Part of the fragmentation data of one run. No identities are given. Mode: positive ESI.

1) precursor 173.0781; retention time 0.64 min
Intense (over 40%): 173.0753
Moderate (10 to 40%): 84.9592 / 150.0169
Faint (up to 10%): 113.0616 / 129.9872 / 149.9399 / 154.0941

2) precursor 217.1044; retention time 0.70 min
Intense (over 40%): 217.1024
Moderate (10 to 40%): 79.0526 / 166.9772 / 174.9701
Faint (up to 10%): 88.9522 / 188.9204

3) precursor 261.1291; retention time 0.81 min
Intense (over 40%): 261.1328
Moderate (10 to 40%): 87.0452 / 115.0189 / 120.0819 / 145.0084 / 177.1646 / 187.0673 / 214.0169 / 216.8579 / 219.1023 / 223.9686
Faint (up to 10%): 142.9252 / 207.2026 / 237.0658 / 237.9478 / 259.2236

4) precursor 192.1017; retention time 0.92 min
Intense (over 40%): 192.0988
Moderate (10 to 40%): 83.0815 / 87.0450 / 89.0577 / 135.0421 / 167.9576
Faint (up to 10%): 105.9639 / 116.9645 / 136.0188 / 153.9542 / 163.0275 / 181.0410

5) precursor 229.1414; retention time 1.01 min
Intense (over 40%): 163.9397 / 181.9473 / 229.1429
Moderate (10 to 40%): 113.9596 / 114.9709 / 118.9363 / 119.9498 / 121.9309 / 124.9656 / 130.9414 / 135.9455 / 147.9664 / 153.9550 / 157.8932 / 163.9718 / 168.0177 / 186.9538 / 195.9900 / 204.9714
Faint (up to 10%): 115.9731 / 205.0962

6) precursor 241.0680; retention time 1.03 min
Intense (over 40%): 159.0658 / 241.0714
Moderate (10 to 40%): 134.0900 / 181.0440 / 199.9779 / 223.0594 / 230.8643 / 239.0991
Faint (up to 10%): 114.9729 / 154.9211 / 182.0348 / 210.9374 / 226.1382 / 239.1712

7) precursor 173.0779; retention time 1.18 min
Intense (over 40%): 173.0787
Moderate (10 to 40%): 150.0154
Faint (up to 10%): 81.0667 / 84.9567 / 90.8958 / 95.0839 / 122.0206 / 148.9807 / 167.9466

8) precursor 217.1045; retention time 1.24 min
Intense (over 40%): 217.1067
Moderate (10 to 40%): 97.0663
Faint (up to 10%): 146.9998 / 167.0481 / 202.9377

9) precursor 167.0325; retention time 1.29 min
Intense (over 40%): 84.9597
Moderate (10 to 40%): 79.0531 / 151.0960
Faint (up to 10%): 85.9619 / 87.0424 / 132.0917 / 139.0447 / 167.0307

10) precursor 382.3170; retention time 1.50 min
Intense (over 40%): 183.1477
Moderate (10 to 40%): 156.1369 / 293.6902
Faint (up to 10%): 129.0058 / 157.1410 / 173.9636 / 182.9283 / 185.1491 / 188.9251 / 201.0679 / 205.1329 / 276.0807 / 300.8238 / 334.8770 / 357.8440 / 369.3634

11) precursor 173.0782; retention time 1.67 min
Intense (over 40%): 145.0752 / 173.0804
Moderate (10 to 40%): 89.9413 / 97.9884 / 102.9695 / 115.9979 / 130.9670 / 136.1162 / 138.0700 / 148.9741 / 149.9759 / 150.0154 / 150.0771 / 154.0811 / 159.0829 / 161.0881 / 167.9491
Faint (up to 10%): 94.9441 / 102.9470 / 149.9406

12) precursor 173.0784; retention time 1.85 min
Intense (over 40%): 173.0771
Moderate (10 to 40%): 84.9584 / 113.0594 / 115.0815 / 126.9747 / 131.9310 / 131.9707 / 136.0726 / 136.9696 / 148.9809 / 149.9434 / 150.0150 / 154.0714 / 155.0730 / 167.9492
Faint (up to 10%): 90.9034 / 114.9703 / 115.9968 / 123.0211 / 132.0017 / 155.9713

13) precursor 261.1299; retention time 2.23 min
Intense (over 40%): 261.1285
Moderate (10 to 40%): 107.0856 / 188.0419 / 218.0311
Faint (up to 10%): 230.9474

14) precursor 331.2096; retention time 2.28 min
Intense (over 40%): 329.1932 / 331.2079
Moderate (10 to 40%): 159.0394 / 165.1084 / 184.0029 / 227.2037 / 290.0394 / 309.8587 / 313.1473
Faint (up to 10%): 166.0885 / 203.9817 / 301.0331

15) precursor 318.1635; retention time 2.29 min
Intense (over 40%): 79.0538 / 87.0375 / 89.0587 / 109.0976 / 120.0494 / 170.9724 / 173.9974 / 177.1270 / 178.1147 / 221.9001 / 231.0296 / 285.8895 / 291.1644 / 316.1487
Moderate (10 to 40%): 223.0844 / 315.1691

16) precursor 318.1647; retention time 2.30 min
Intense (over 40%): 318.1665
Faint (up to 10%): 80.0534 / 81.0698 / 82.9469 / 85.0278 / 89.0600 / 102.0668 / 124.0813 / 149.0246 / 163.8976 / 187.1168 / 194.0957 / 197.1578 / 251.0797 / 254.1925 / 255.0640 / 256.2346 / 276.8399 / 281.0749 / 315.7210 / 316.1544

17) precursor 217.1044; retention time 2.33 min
Intense (over 40%): 217.1028
Moderate (10 to 40%): 113.9627
Faint (up to 10%): 143.0024 / 155.9816 / 174.1837 / 212.1481

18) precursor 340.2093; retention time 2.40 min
Intense (over 40%): 89.0591 / 133.0856
Moderate (10 to 40%): 124.0820 / 177.1112
Faint (up to 10%): 80.0544 / 86.0932 / 87.0441 / 102.0644 / 112.1222 / 131.0792 / 134.0873 / 174.0591 / 175.0957 / 191.0843 / 221.0456 / 221.1301 / 265.1584 / 303.3043 / 305.1533 / 334.2598 / 338.1501 / 338.6875

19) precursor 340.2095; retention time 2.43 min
Intense (over 40%): 89.0589 / 133.0850
Moderate (10 to 40%): 80.0557 / 87.0425 / 102.0572 / 118.0533 / 121.0974 / 161.1346
Faint (up to 10%): 100.9659 / 134.0853 / 196.1252 / 239.1554 / 260.9115 / 338.3509

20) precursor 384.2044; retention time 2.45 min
Intense (over 40%): 384.2050
Moderate (10 to 40%): 89.0596 / 133.0860 / 177.1113 / 381.6989
Faint (up to 10%): 87.0459 / 103.0552 / 104.0412 / 125.1362 / 131.0696 / 134.0858 / 142.0914 / 144.0792 / 151.1019 / 153.0312 / 155.1002 / 166.0917 / 167.0512 / 171.0334 / 178.1116 / 179.1267 / 181.0788 / 182.0051 / 188.1026 / 210.1202 / 232.1247 / 247.0266 / 283.1750 / 313.2036 / 321.1091 / 323.0310 / 382.2035

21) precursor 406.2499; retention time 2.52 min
Intense (over 40%): 89.0587 / 133.0876
Moderate (10 to 40%): 80.0550 / 102.0683 / 111.0722 / 124.0782 / 146.0927 / 177.1115
Faint (up to 10%): 91.0749 / 103.0744 / 107.0844 / 117.0900 / 129.0815 / 131.0723 / 142.1000 / 155.0985 / 163.0750 / 167.0688 / 171.1039 / 185.1557 / 194.0528 / 210.1246 / 221.1382 / 225.0667 / 235.0853 / 244.9219 / 279.1430 / 280.0971 / 313.1424 / 358.1682 / 385.8936 / 393.2095 / 404.2055 / 404.6851

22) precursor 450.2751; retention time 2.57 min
Intense (over 40%): 89.0592 / 133.0843
Moderate (10 to 40%): 80.0549 / 87.0422 / 90.0626 / 102.0677 / 124.0808 / 146.0928 / 155.0991 / 177.1113
Faint (up to 10%): 91.0645 / 111.0721 / 125.0839 / 127.0359 / 130.0853 / 132.0754 / 134.0896 / 135.0759 / 149.0249 / 159.0998 / 175.0975 / 190.0488 / 223.1471 / 239.1439 / 261.1393 / 265.1364 / 275.1258 / 276.1620 / 283.1774 / 288.0670 / 305.1524 / 321.0590 / 336.1725 / 395.8893 / 416.8862 / 447.7464

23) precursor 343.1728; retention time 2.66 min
Intense (over 40%): 343.1757
Moderate (10 to 40%): 115.0537 / 123.1168 / 124.9984 / 134.0907 / 147.0807 / 253.1173 / 256.8333 / 271.1554 / 323.1257 / 341.1516
Faint (up to 10%): 132.0715 / 165.1296 / 191.1790 / 209.0733 / 219.0202 / 243.1081 / 281.0981

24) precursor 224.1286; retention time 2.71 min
Intense (over 40%): 224.1258
Moderate (10 to 40%): 141.9579 / 150.0923 / 152.1067 / 154.0879 / 163.1094 / 189.9012
Faint (up to 10%): 109.8533 / 156.0935

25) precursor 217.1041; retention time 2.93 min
Intense (over 40%): 82.0771 / 83.0829 / 133.9321 / 171.1201 / 197.1252
Moderate (10 to 40%): 96.0889

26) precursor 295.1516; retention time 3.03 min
Intense (over 40%): 295.1542
Moderate (10 to 40%): 84.0815 / 95.0876 / 157.0965 / 159.1058 / 177.1284 / 235.1253 / 236.1316 / 293.1382
Faint (up to 10%): 113.0852 / 119.0809 / 121.0633 / 131.0840 / 133.0633 / 169.0973 / 235.2083 / 277.2184

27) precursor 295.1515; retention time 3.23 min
Intense (over 40%): 295.1487
Moderate (10 to 40%): 81.0698 / 95.0669 / 99.0721 / 109.1043 / 121.0641 / 123.0423 / 135.1103 / 153.1264 / 207.9477 / 235.1276 / 254.0829
Faint (up to 10%): 178.0466 / 237.0918 / 293.1697

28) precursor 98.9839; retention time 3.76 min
Intense (over 40%): 98.9839
Moderate (10 to 40%): 97.0093

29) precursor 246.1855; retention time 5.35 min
Intense (over 40%): 246.1854
Moderate (10 to 40%): 215.1279 / 230.1546
Faint (up to 10%): 133.0687 / 159.1044 / 174.0887 / 187.1030 / 188.1379 / 189.1116 / 214.1264 / 216.1406 / 227.2196 / 230.2451 / 231.1600

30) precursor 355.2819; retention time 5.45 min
Intense (over 40%): 355.2798
Moderate (10 to 40%): 179.1836
Faint (up to 10%): 119.0834 / 203.0475 / 241.1602 / 307.1140 / 308.0161 / 322.2727 / 353.1732

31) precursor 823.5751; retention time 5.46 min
Intense (over 40%): 823.5768
Faint (up to 10%): 89.0602 / 133.0852 / 271.1530 / 283.2614 / 300.2864 / 641.4087 / 701.4194 / 761.4449 / 802.5902 / 819.6204 / 820.6331 / 821.4673 / 821.6469

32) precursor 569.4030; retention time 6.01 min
Intense (over 40%): 569.4018
Faint (up to 10%): 81.0717 / 89.0574 / 93.0717 / 95.0836 / 97.0665 / 108.0858 / 117.0919 / 119.0915 / 121.1001 / 122.0673 / 129.0695 / 135.1191 / 144.0744 / 162.1353 / 165.0943 / 175.1470 / 177.1625 / 185.0186 / 187.1332 / 199.1326 / 202.1444 / 235.9245 / 270.2554 / 289.1552 / 298.2033 / 310.2823 / 327.2134 / 328.1857 / 339.2003 / 342.2447 / 382.3632 / 390.3657 / 507.3961 / 534.3694 / 551.5139

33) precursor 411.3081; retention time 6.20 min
Intense (over 40%): 411.3102
Faint (up to 10%): 81.0714 / 86.1009 / 109.1033 / 161.0490 / 174.0030 / 249.0307 / 251.0807 / 264.1812 / 301.2141 / 349.2256 / 361.2529 / 397.9220 / 408.2987 / 409.2965 / 409.7359

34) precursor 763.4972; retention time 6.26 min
Intense (over 40%): 761.5038 / 763.4988
Faint (up to 10%): 311.2968 / 451.2132 / 703.5017

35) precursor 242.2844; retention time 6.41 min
Intense (over 40%): 242.2861
Moderate (10 to 40%): 85.1014

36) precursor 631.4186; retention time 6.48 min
Intense (over 40%): 629.4229 / 631.4183
Faint (up to 10%): 147.1161 / 182.0814 / 280.1556 / 285.1237 / 568.4168 / 571.4054 / 629.3495

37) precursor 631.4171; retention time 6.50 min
Intense (over 40%): 631.4208
Moderate (10 to 40%): 629.4258
Faint (up to 10%): 81.0698 / 107.0800 / 108.0897 / 121.1042 / 134.1044 / 147.1192 / 155.0843 / 180.1126 / 211.0957 / 239.2056 / 242.0978 / 244.1223 / 277.1960 / 311.2945 / 312.2984 / 338.7969 / 355.2351 / 439.3388 / 571.3920 / 573.4299

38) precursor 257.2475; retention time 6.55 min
Intense (over 40%): 75.0425 / 89.0602 / 103.0741 / 121.1005 / 129.0849 / 146.1183 / 255.2240
Moderate (10 to 40%): 83.0847 / 85.0983 / 101.0553 / 109.1007 / 111.0792 / 117.0903 / 131.1057 / 135.1163 / 195.2062 / 237.2149

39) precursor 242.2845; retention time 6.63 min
Intense (over 40%): 242.2851
Moderate (10 to 40%): 139.1086

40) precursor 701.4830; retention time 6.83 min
Intense (over 40%): 701.4808
Moderate (10 to 40%): 184.0738
Faint (up to 10%): 88.0489 / 107.0797 / 109.1047 / 117.0716 / 117.0894 / 124.9999 / 135.1176 / 173.1587 / 185.0730 / 191.1845 / 216.1768 / 233.1824 / 243.2121 / 283.2715 / 294.1550 / 300.2077 / 311.2828 / 312.2996 / 313.2982 / 316.2654 / 339.3392 / 344.3559 / 368.2971 / 417.2058 / 443.3892 / 460.4302 / 478.3802 / 514.1336 / 527.7246 / 540.8713 / 641.4717 / 698.4929 / 698.5328 / 699.4952

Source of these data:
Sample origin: Homo sapiens
MS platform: maXis
Study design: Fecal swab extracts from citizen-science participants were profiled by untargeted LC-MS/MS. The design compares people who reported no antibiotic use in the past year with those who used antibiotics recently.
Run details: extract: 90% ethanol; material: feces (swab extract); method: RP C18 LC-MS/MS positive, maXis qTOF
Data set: AMG 500 antibiotics 09222016
